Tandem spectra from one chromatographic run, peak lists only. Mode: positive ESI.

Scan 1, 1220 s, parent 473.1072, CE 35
strong (>30%): 348.1826 349.1144 351.2049
medium (5-30%): 219.2647 220.2104 343.9650 350.1389 381.0261 383.1914 455.0816

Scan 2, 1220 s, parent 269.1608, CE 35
strong (>30%): 181.1054 225.1923
medium (5-30%): 148.1340 207.1492 209.1818 237.0206
weak (<5%): 241.1037 251.0838

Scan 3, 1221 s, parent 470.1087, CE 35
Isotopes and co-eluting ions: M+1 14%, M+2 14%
strong (>30%): 348.0906
medium (5-30%): 219.1117
weak (<5%): 380.0792 451.9795

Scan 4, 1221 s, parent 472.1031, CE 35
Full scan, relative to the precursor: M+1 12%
strong (>30%): 348.1291 349.2031 350.1065
medium (5-30%): 219.1467 380.0694 381.0894 382.0764
weak (<5%): 221.1603 342.8831 454.0369

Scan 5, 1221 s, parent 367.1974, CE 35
strong (>30%): 321.0346 331.0776 348.9229 350.9070 352.0120
medium (5-30%): 204.9630 221.1366 323.0244 324.7346 330.2016

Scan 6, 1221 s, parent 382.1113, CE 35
strong (>30%): 253.0178 313.9440
medium (5-30%): 130.1370 236.0714 307.0836
weak (<5%): 177.0850 364.1419

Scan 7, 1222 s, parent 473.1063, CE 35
strong (>30%): 349.1396 351.0886 383.1935
medium (5-30%): 220.0898 348.2528 350.1295 381.1928 427.0014 446.7346 455.1182

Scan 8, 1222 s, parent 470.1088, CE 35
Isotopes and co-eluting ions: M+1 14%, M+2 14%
strong (>30%): 348.0943
medium (5-30%): 219.1280 380.0231
weak (<5%): 340.9843 451.9411

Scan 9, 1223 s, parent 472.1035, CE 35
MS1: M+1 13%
strong (>30%): 348.0523 349.1259 350.1197
medium (5-30%): 219.1602 221.1470 342.9693 380.0485 381.1488 382.0987 454.0637

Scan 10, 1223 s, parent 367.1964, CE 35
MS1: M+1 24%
strong (>30%): 221.2014 321.1657 339.0237 349.2066 351.1430 352.0393
medium (5-30%): 205.1273 326.1266 330.9292 335.1977

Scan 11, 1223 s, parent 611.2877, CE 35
strong (>30%): 397.2894 398.2925 448.2344 449.2393
medium (5-30%): 195.0801 366.2453 399.2980 437.2318 450.2113 578.2484

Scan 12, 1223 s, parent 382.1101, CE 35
strong (>30%): 253.0324 313.9230
medium (5-30%): 130.0612 235.9229 307.0783
weak (<5%): 177.1278 364.0656

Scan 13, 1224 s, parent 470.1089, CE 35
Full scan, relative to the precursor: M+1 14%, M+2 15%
strong (>30%): 348.0961
medium (5-30%): 219.1312 340.9103 380.0490
weak (<5%): 251.1414 452.0613

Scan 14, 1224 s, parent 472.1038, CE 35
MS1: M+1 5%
strong (>30%): 348.1447 349.1452 350.1124 382.1777
medium (5-30%): 219.0714 221.0650 342.0866 342.8977 380.0759 381.1867

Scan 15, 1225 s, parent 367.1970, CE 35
strong (>30%): 221.1453 323.0022 349.1290 351.0140 352.0003
medium (5-30%): 281.1033 321.2047 331.4008 350.3241 358.2636

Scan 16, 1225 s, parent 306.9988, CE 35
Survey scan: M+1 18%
strong (>30%): 265.8696
medium (5-30%): 130.1165 261.1564 275.7374 283.3130 289.0433
weak (<5%): 280.1234 282.2633 284.0113 288.0065

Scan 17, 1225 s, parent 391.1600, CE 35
strong (>30%): 229.1064
medium (5-30%): 149.1158 211.1259

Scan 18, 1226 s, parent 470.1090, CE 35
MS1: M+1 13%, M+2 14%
strong (>30%): 348.0900 380.0427
medium (5-30%): 219.1901 340.9255
weak (<5%): 251.0703

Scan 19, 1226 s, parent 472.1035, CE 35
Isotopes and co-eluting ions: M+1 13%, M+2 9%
strong (>30%): 219.1296 348.0616 350.1342 382.1042
medium (5-30%): 221.1540 342.0815 342.9983 349.2184 379.9995 381.0592

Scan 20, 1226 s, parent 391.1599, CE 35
strong (>30%): 229.1019
medium (5-30%): 149.0315 211.1803
weak (<5%): 167.1004 279.0286

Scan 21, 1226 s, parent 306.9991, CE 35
strong (>30%): 265.9853
medium (5-30%): 244.0959 261.2047 265.3108 278.9466 280.0122 282.3019 289.2997 290.3536 297.8676

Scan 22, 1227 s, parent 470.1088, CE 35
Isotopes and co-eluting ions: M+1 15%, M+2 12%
strong (>30%): 348.1038
medium (5-30%): 219.1513 340.9255 380.0417
weak (<5%): 251.0857

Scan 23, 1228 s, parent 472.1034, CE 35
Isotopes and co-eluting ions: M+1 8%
strong (>30%): 348.1440 350.0974 382.0456
medium (5-30%): 219.0998 221.1271 341.9855 342.8845 349.2243 380.0881 381.0954

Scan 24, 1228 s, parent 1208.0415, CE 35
strong (>30%): 435.1827 744.4104 1151.4651 1160.6405 1161.5181 1166.4675 1183.5103 1187.3561 1188.4822 1192.3792

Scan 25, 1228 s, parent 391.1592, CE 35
strong (>30%): 229.0716
medium (5-30%): 149.0613 211.1078
weak (<5%): 167.0864 279.0332 373.0247

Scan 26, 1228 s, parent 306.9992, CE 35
strong (>30%): 265.8897
medium (5-30%): 222.9357 262.9005 274.8344 275.8724 280.0703 283.0176 283.7970 289.1512 297.2340

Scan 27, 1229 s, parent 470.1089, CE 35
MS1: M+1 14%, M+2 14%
strong (>30%): 348.0695
medium (5-30%): 219.0681 341.0248 380.1292
weak (<5%): 251.1072

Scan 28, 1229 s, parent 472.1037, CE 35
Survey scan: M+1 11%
strong (>30%): 348.1178 350.0974
medium (5-30%): 219.0972 221.1534 342.0203 343.0057 349.2146 380.0998 381.0932 382.1230

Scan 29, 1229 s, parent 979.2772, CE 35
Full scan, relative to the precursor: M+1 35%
strong (>30%): 571.6786 575.6227 611.0798 784.1107 819.1248 888.2228 896.4085 943.1504 961.0323 964.6091

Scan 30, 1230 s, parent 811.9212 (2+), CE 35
strong (>30%): 680.3044 736.7823 737.5182
medium (5-30%): 666.2360 681.1131 723.0558 788.3463 802.2415 1164.6517 1165.5720

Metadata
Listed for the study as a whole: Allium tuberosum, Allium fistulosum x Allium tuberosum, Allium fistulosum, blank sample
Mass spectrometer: LTQ-FT (Thermo Fisher Scientific)
Sample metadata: cultivar: Nakamidori; tissue: leaf; organism: Allium fistulosum x Allium tuberosum
Project: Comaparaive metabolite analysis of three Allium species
